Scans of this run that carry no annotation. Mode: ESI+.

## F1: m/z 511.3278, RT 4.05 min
strong (>30%): 89.059 133.085 144.075 166.088 177.111
medium (5-30%): 87.043 102.066 122.062 155.097 188.101 210.114 221.137 232.130 261.129 508.281
weak (<5%): 80.055 134.086 156.098 178.114 243.123 254.143 265.165

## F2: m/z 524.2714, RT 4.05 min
strong (>30%): 89.059 133.084 144.075 177.111
medium (5-30%): 102.066 117.088 122.062 124.079 131.069 146.091 155.098 166.089 188.101 210.113 221.135 232.125 265.165 309.189 524.274
weak (<5%): 134.086 199.121 331.177

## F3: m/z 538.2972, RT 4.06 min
strong (>30%): 538.295
weak (<5%): 89.058 133.084 144.075 166.088 177.110 188.101 535.286 535.789 536.290

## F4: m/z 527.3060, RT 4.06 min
strong (>30%): 89.059 133.084 144.075 166.089 177.111
medium (5-30%): 87.043 122.063 134.089 155.098 178.115 188.101 210.114 221.137 265.162
weak (<5%): 80.053 90.061 102.066 124.079 131.069 175.095 232.126 283.173

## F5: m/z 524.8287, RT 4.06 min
strong (>30%): 89.058 133.084 144.075 166.088 177.111
medium (5-30%): 102.066 124.078 134.087 155.097 175.095 188.101 199.125 210.114 221.137 523.268
weak (<5%): 87.044 117.091 131.070 146.092 178.115 232.127 309.190

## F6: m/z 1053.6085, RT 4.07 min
strong (>30%): 1053.601
weak (<5%): 133.086 177.107 1049.665 1050.660

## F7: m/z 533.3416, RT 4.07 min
strong (>30%): 89.058 133.084 144.075 166.088 177.111
medium (5-30%): 102.066 134.090 155.097 178.112 188.102 210.115 221.136 254.141 265.160 331.169 393.201 523.272 527.302
weak (<5%): 219.118 232.128 309.188 531.244

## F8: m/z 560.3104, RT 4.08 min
strong (>30%): 560.309
weak (<5%): 89.058 133.084 144.075 166.088 177.111 188.101 210.115 221.139 232.127 557.300 557.804 558.304

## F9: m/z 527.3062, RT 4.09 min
strong (>30%): 89.058 133.084 144.076 166.089 177.111
medium (5-30%): 87.043 102.065 122.062 124.079 131.068 134.088 146.092 155.098 188.102 210.113 221.137 265.163
weak (<5%): 80.053 159.095 178.113 222.137 287.149

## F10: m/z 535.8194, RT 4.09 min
strong (>30%): 89.058 133.084 177.110
medium (5-30%): 80.053 87.043 102.066 124.079 146.092 155.097 221.137
weak (<5%): 73.027 90.061 111.072 131.068 134.087 144.076 166.088 168.105 175.095 188.101 199.123 265.162

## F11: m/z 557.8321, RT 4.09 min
strong (>30%): 89.059 133.084 144.076 166.088 177.110 188.101 210.114
medium (5-30%): 117.090 134.087 175.094 178.114 221.138 232.129 254.140 276.151 298.168 309.187 549.319 549.819
weak (<5%): 87.043 90.061 265.165

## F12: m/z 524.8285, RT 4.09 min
strong (>30%): 89.058 133.084 144.074 166.087 177.111 221.136
medium (5-30%): 80.053 87.044 102.067 124.078 131.069 134.085 135.100 146.089 155.097 188.100 189.110 199.123 210.114 283.173 381.969 523.266

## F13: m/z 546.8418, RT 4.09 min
strong (>30%): 89.058 133.084 144.075 166.088 177.110
medium (5-30%): 131.068 134.088 155.096 188.101 210.114 221.136 232.126 265.164 545.284
weak (<5%): 87.042 102.068 124.079 146.092 175.094 199.122 309.187 349.181

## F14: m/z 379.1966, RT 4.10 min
strong (>30%): 233.071 240.110 277.098 379.198
medium (5-30%): 89.059 133.085 138.030 174.072 189.042 196.084 207.054 218.096 255.008 262.125 271.128 321.120 347.148 365.145

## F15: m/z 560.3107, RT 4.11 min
strong (>30%): 560.309
medium (5-30%): 133.084
weak (<5%): 89.059 124.079 144.075 166.088 177.110 188.101 210.115 221.137 557.299 557.803 558.308

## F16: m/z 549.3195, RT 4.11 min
strong (>30%): 89.058 133.084 144.075 166.087 177.110
medium (5-30%): 124.079 134.087 155.097 178.114 188.102 199.123 210.116 221.137 232.128 254.141 265.162
weak (<5%): 87.043 90.062 102.066 131.067 175.094 309.190

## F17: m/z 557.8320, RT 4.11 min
strong (>30%): 89.058 133.084 177.111
medium (5-30%): 80.053 102.066 124.078 144.075 146.092 155.097 166.089 188.101 199.123 210.115 221.136 232.126 265.161
weak (<5%): 87.042 131.069 134.089 175.093 243.149 276.152

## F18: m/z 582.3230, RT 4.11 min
strong (>30%): 582.322
weak (<5%): 89.058 133.084 144.075 166.088 177.110 188.101 210.116 221.136 232.126 571.329 579.313 579.817 580.316

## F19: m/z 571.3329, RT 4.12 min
strong (>30%): 89.058 133.084 144.075 166.088 177.111 188.101
medium (5-30%): 122.061 131.069 134.087 210.114 221.136 232.127 254.141 265.163
weak (<5%): 87.043 102.066 155.098 175.093 178.114 199.124 309.189 568.296

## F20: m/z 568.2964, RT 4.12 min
strong (>30%): 89.058 133.084 144.075 166.088 177.110
medium (5-30%): 87.043 134.088 155.096 175.095 188.101 199.124 210.115 221.137 232.128 265.163 568.295
weak (<5%): 102.066 122.064 124.079 131.069 243.152 254.140

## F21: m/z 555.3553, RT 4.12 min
strong (>30%): 89.058 133.084 177.111
medium (5-30%): 80.054 87.043 102.065 124.079 144.075 146.092 155.098 166.087 188.100 210.115 221.137 298.167 552.305
weak (<5%): 73.026 111.072 168.106 254.140 549.326 553.298

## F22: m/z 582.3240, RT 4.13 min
strong (>30%): 582.322
weak (<5%): 89.057 133.084 144.075 166.088 177.110 188.102 210.116 221.136 232.126 579.314 579.815 580.318

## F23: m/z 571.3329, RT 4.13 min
strong (>30%): 89.058 133.084 144.075 166.088 177.110 188.102
medium (5-30%): 87.043 122.062 134.087 155.098 175.095 178.114 210.115 221.137 232.128 254.138 265.162
weak (<5%): 90.062 102.065 124.079 131.068 569.313

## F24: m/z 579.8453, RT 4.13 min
strong (>30%): 89.058 133.084 144.075 166.088 177.110 188.102
medium (5-30%): 87.043 102.066 117.089 155.097 178.114 210.115 221.137 232.128 254.141 265.161 571.332 571.832
weak (<5%): 131.067 199.122 266.164 309.187

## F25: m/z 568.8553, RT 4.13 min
strong (>30%): 89.058 133.084 144.075 166.088 177.110
medium (5-30%): 87.043 131.069 178.114 188.101 199.122 210.115 221.135 265.163 567.298
weak (<5%): 102.065 122.062 124.079 134.087 146.092 232.127 309.188 375.193

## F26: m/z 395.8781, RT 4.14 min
strong (>30%): 89.058 133.083 393.869 394.204 395.874
medium (5-30%): 73.064 80.053 124.080 126.039 166.084 177.112 209.078 218.102 233.067 234.072 240.110 262.120 277.097 321.120 337.669 379.194 393.218

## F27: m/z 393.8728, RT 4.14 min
strong (>30%): 393.871
medium (5-30%): 89.057 117.089 122.062 124.079 133.084 137.059 139.052 144.074 158.089 161.063 174.071 177.112 233.071 240.106 259.083 259.117 262.121 277.097 284.135 321.121 379.196

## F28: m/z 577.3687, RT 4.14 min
strong (>30%): 89.058 133.084 144.075 166.088 177.110
medium (5-30%): 80.052 117.089 131.067 168.108 188.101 199.123 210.115 221.136 232.127 265.166 309.189 571.335
weak (<5%): 124.079 155.097 254.140 419.224 575.285

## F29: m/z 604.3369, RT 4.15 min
strong (>30%): 604.335
weak (<5%): 89.058 133.084 144.075 166.088 177.110 188.102 210.114 221.137 232.127 254.142 601.326 601.831 602.337

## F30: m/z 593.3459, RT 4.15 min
strong (>30%): 89.058 133.084 144.075 166.088 177.110
medium (5-30%): 87.042 134.089 155.097 188.101 210.114 221.137 232.128 265.163
weak (<5%): 102.066 117.090 124.079 131.069 146.092 178.115 199.123 254.140 309.187

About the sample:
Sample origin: Homo sapiens
MS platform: maXis
Clinical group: Crohn's disease
Material: feces
Project: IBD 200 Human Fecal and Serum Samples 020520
